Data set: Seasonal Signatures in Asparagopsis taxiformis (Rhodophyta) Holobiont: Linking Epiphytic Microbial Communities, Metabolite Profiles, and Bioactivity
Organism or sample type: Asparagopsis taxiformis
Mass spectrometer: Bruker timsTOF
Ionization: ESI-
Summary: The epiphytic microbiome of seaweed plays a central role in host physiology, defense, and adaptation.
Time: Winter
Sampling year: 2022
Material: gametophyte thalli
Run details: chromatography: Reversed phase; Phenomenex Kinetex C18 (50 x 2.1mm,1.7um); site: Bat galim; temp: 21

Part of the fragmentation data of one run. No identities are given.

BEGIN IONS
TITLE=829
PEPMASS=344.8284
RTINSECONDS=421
344.829 49
126.905 100
END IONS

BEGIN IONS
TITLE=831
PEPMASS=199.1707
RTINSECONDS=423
199.174 100
END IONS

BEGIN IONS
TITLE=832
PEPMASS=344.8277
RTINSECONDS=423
344.828 56
126.905 100
END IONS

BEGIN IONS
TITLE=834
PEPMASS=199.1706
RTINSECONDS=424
199.170 100
END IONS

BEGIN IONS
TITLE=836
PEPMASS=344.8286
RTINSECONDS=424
344.826 29
126.905 100
END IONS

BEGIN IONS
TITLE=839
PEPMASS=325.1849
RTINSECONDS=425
325.183 100
183.014 7
END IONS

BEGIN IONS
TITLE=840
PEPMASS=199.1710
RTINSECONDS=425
199.174 80
199.167 100
END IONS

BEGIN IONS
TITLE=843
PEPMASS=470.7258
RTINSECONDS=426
470.726 96
325.183 11
312.835 11
126.905 100
END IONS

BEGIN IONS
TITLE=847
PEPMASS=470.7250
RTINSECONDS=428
470.726 72
325.185 11
126.905 100
END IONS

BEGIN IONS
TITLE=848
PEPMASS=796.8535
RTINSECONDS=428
126.905 100
END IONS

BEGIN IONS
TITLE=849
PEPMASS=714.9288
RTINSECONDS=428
126.905 100
END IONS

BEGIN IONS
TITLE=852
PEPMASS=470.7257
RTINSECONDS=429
470.724 75
344.186 12
334.722 20
325.182 34
126.905 100
116.928 11
END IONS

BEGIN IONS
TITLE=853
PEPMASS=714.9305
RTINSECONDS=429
126.905 100
END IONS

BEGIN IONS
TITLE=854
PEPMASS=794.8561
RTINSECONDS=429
276.799 4
126.905 100
END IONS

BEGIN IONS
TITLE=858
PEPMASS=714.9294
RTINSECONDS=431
126.905 100
END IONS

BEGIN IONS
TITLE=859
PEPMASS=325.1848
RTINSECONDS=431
325.184 100
184.014 5
END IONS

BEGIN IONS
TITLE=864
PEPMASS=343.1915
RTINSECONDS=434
343.191 100
126.905 8
END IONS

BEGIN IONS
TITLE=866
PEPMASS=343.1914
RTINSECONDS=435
343.190 100
END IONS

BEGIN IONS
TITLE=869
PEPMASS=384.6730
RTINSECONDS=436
126.905 100
END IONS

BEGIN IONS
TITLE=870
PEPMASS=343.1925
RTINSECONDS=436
343.192 100
284.516 8
END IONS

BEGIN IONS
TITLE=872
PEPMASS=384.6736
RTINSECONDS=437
126.906 100
END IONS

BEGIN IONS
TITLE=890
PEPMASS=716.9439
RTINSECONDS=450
126.905 100
END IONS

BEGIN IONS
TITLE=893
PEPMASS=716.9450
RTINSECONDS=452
126.905 100
END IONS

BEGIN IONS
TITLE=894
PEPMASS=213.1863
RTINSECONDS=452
213.185 100
170.848 66
126.906 67
END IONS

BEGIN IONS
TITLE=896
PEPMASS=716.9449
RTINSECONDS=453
126.905 100
END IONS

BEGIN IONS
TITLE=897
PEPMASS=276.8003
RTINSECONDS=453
126.906 100
END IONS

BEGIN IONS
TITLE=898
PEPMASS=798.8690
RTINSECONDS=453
276.799 13
208.911 4
186.856 5
184.864 4
126.905 100
END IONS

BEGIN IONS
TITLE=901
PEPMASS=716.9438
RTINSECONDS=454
126.905 100
END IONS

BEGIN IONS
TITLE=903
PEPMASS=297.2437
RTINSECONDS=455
297.243 100
101.179 13
END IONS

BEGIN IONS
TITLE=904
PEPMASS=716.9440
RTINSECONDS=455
126.905 100
END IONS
